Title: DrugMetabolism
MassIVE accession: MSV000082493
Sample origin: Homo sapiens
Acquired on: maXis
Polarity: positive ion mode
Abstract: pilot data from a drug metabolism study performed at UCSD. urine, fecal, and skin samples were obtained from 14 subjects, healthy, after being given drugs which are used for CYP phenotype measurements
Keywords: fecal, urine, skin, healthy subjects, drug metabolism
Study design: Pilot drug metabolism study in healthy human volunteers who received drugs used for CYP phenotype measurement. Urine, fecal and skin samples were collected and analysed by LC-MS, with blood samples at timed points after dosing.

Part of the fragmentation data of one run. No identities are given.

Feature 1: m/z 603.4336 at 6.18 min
163.112: 31 | 185.005: 42 | 195.995: 32 | 197.012: 39 | 208.043: 44 | 239.177: 33 | 261.223: 44 | 273.187: 42 | 319.227: 40 | 324.171: 39 | 356.239: 37 | 385.142: 37 | 389.331: 34 | 449.345: 33 | 487.201: 44 | 582.460: 49 | 600.473: 279 | 601.478: 1000

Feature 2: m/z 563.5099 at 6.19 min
231.215: 29 | 282.277: 28 | 301.264: 29 | 305.284: 28 | 309.331: 25 | 310.309: 35 | 377.333: 24 | 421.283: 23 | 527.488: 79 | 543.475: 28 | 543.607: 28 | 544.476: 23 | 545.492: 100 | 547.499: 30 | 559.508: 52 | 560.518: 1000 | 560.582: 35 | 561.521: 248

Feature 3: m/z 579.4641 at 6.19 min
97.100: 163 | 123.080: 152 | 245.223: 244 | 263.238: 184 | 405.373: 261 | 435.348: 191 | 524.453: 163 | 527.479: 154 | 541.467: 295 | 545.505: 250 | 546.499: 214 | 559.469: 1000 | 560.477: 323 | 561.492: 488 | 562.495: 323 | 576.463: 285 | 577.412: 148 | 577.482: 184

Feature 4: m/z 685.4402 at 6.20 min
151.113: 67 | 162.905: 65 | 184.070: 62 | 237.109: 62 | 278.045: 69 | 480.090: 63 | 506.492: 101 | 626.403: 79 | 628.409: 63 | 647.307: 67 | 647.460: 93 | 656.370: 62 | 665.555: 67 | 682.497: 85 | 683.291: 63 | 683.391: 129 | 683.525: 90 | 685.436: 1000

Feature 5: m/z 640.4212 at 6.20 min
156.977: 108 | 265.033: 103 | 327.340: 139 | 337.172: 149 | 339.161: 108 | 359.215: 159 | 361.232: 219 | 370.247: 116 | 593.593: 144 | 601.430: 270 | 603.361: 149 | 603.437: 1000 | 604.434: 357 | 619.420: 118 | 619.623: 146 | 637.438: 280 | 638.453: 116 | 638.615: 146

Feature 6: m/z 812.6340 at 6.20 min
184.073: 1000 | 185.077: 58 | 749.505: 46 | 750.506: 36 | 808.584: 142 | 809.584: 140 | 810.599: 304

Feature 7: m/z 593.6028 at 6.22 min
111.115: 115 | 141.127: 96 | 165.126: 128 | 223.170: 100 | 279.228: 280 | 280.239: 121 | 281.244: 289 | 297.239: 193 | 309.324: 575 | 310.310: 1000 | 311.312: 203 | 327.340: 331 | 339.254: 96 | 573.501: 136 | 590.453: 111 | 590.549: 167 | 591.457: 837 | 593.604: 707

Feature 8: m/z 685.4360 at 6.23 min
184.074: 29 | 189.135: 23 | 230.108: 23 | 343.216: 30 | 355.049: 30 | 419.230: 18 | 425.214: 20 | 480.167: 21 | 484.388: 19 | 517.431: 21 | 605.397: 18 | 625.404: 30 | 649.466: 26 | 665.448: 18 | 668.556: 23 | 683.397: 40 | 683.488: 23 | 685.435: 1000

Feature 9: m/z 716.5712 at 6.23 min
169.056: 141 | 184.072: 971 | 185.074: 144 | 239.178: 167 | 264.269: 977 | 282.284: 236 | 414.195: 138 | 414.294: 187 | 518.501: 364 | 519.480: 177 | 536.499: 1000 | 537.509: 433 | 661.475: 131 | 693.269: 157 | 697.321: 171 | 698.550: 259 | 699.559: 410 | 716.563: 138

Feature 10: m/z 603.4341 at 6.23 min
217.868: 55 | 304.232: 74 | 320.192: 57 | 320.234: 72 | 324.202: 94 | 404.164: 52 | 423.058: 50 | 456.262: 63 | 504.493: 52 | 529.485: 54 | 533.304: 55 | 569.509: 65 | 586.333: 57 | 586.493: 58 | 600.477: 280 | 601.421: 246 | 601.484: 1000 | 603.441: 520

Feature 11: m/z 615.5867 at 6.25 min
123.115: 23 | 149.128: 16 | 165.131: 19 | 245.216: 15 | 279.225: 41 | 306.840: 18 | 319.225: 49 | 327.338: 16 | 335.153: 38 | 337.166: 121 | 337.235: 78 | 339.162: 21 | 339.251: 52 | 533.395: 20 | 576.449: 19 | 613.410: 42 | 613.457: 55 | 615.581: 1000

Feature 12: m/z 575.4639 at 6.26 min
157.084: 84 | 165.128: 82 | 197.142: 69 | 261.273: 63 | 263.229: 77 | 279.227: 99 | 295.234: 89 | 515.483: 89 | 541.460: 99 | 543.474: 118 | 559.472: 286 | 560.382: 84 | 561.491: 189 | 562.471: 117 | 573.404: 84 | 573.445: 232 | 573.498: 549 | 575.464: 1000

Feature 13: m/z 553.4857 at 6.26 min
81.069: 32 | 124.087: 43 | 223.095: 44 | 225.168: 29 | 327.218: 32 | 387.178: 35 | 405.344: 32 | 451.365: 31 | 489.454: 34 | 499.449: 34 | 513.318: 33 | 517.468: 118 | 533.458: 73 | 535.469: 59 | 550.629: 1000 | 551.400: 31 | 551.579: 39 | 551.634: 620

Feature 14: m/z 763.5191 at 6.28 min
101.070: 32 | 184.073: 1000 | 185.077: 145 | 186.077: 25 | 759.570: 150 | 760.580: 269 | 761.585: 103

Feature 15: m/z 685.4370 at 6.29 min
132.101: 5 | 184.075: 9 | 572.305: 6 | 665.474: 7 | 669.679: 6 | 683.503: 7 | 683.547: 5 | 685.436: 1000

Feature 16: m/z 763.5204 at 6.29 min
101.070: 64 | 184.073: 1000 | 185.076: 152 | 186.078: 38 | 759.572: 147 | 760.579: 275 | 761.591: 106

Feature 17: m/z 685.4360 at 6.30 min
184.072: 10 | 647.463: 6 | 683.444: 5 | 685.436: 1000

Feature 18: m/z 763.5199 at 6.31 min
101.070: 53 | 184.073: 1000 | 185.077: 125 | 186.079: 36 | 759.573: 161 | 760.580: 285 | 761.586: 102

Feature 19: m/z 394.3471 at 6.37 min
126.018: 60 | 134.095: 58 | 184.069: 54 | 193.088: 53 | 294.207: 42 | 313.174: 40 | 325.120: 88 | 334.350: 44 | 358.145: 32 | 392.308: 67 | 394.349: 1000

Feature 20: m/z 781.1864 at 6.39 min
146.980: 39 | 184.073: 1000 | 185.076: 60 | 597.485: 55 | 598.485: 25 | 721.479: 66 | 722.479: 23 | 781.191: 65

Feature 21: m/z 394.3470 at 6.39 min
90.975: 64 | 149.125: 59 | 159.969: 64 | 184.072: 61 | 202.998: 69 | 203.052: 96 | 235.131: 93 | 256.886: 91 | 303.187: 78 | 307.188: 78 | 321.322: 64 | 322.729: 86 | 326.846: 96 | 392.158: 59 | 394.349: 1000

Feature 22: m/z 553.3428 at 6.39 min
216.928: 43 | 287.192: 47 | 298.344: 48 | 331.346: 55 | 365.204: 46 | 485.020: 46 | 489.476: 43 | 497.281: 261 | 498.280: 138 | 509.266: 43 | 514.408: 48 | 515.453: 58 | 517.462: 47 | 521.912: 44 | 550.385: 60 | 550.466: 44 | 550.628: 1000 | 551.636: 552

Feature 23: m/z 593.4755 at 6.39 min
299.302: 77 | 309.329: 133 | 310.309: 381 | 315.127: 90 | 317.207: 170 | 327.337: 460 | 329.339: 69 | 339.241: 209 | 437.192: 92 | 481.352: 73 | 497.277: 138 | 515.287: 84 | 546.505: 108 | 551.401: 84 | 591.444: 103 | 591.492: 114 | 591.560: 75 | 593.481: 1000

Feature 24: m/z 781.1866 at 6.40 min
146.980: 41 | 184.073: 1000 | 185.076: 41 | 575.508: 26 | 597.481: 32 | 721.481: 68 | 781.189: 92

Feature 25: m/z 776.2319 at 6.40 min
146.981: 285 | 184.071: 1000 | 223.061: 285 | 224.065: 166 | 297.082: 193 | 341.024: 183 | 355.071: 713 | 356.073: 241 | 371.099: 954 | 372.103: 336 | 373.100: 160 | 445.120: 195 | 446.123: 287 | 503.107: 179 | 597.485: 652 | 598.487: 184 | 721.480: 466 | 773.644: 191

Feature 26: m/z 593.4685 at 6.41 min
101.060: 130 | 139.036: 105 | 139.109: 139 | 227.053: 108 | 251.236: 113 | 281.212: 113 | 297.246: 164 | 309.328: 215 | 310.308: 1000 | 311.314: 122 | 317.203: 640 | 318.207: 156 | 327.338: 323 | 339.253: 110 | 469.367: 102 | 497.267: 229 | 499.300: 119 | 591.500: 153

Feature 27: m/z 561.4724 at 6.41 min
119.960: 34 | 166.166: 38 | 197.127: 37 | 198.120: 44 | 234.228: 43 | 266.016: 41 | 321.387: 39 | 327.331: 41 | 458.415: 34 | 481.211: 37 | 524.891: 40 | 529.496: 38 | 543.475: 51 | 545.491: 66 | 559.362: 42 | 559.412: 68 | 559.472: 267 | 559.519: 1000

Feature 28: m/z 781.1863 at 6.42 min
146.980: 45 | 184.073: 1000 | 185.075: 48 | 597.484: 52 | 598.486: 35 | 721.475: 52 | 722.475: 24 | 781.184: 82

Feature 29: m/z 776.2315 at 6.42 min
184.073: 1000 | 223.064: 236 | 267.004: 343 | 299.060: 195 | 355.072: 351 | 356.073: 250 | 359.027: 223 | 371.097: 604 | 429.085: 313 | 430.092: 244 | 446.114: 165 | 575.513: 450 | 576.517: 173 | 597.492: 503 | 721.482: 691 | 772.582: 223 | 773.617: 184 | 774.613: 169

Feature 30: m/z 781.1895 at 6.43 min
146.982: 53 | 184.073: 1000 | 185.076: 22 | 597.485: 57 | 721.475: 63 | 722.479: 26 | 723.493: 29 | 781.188: 61
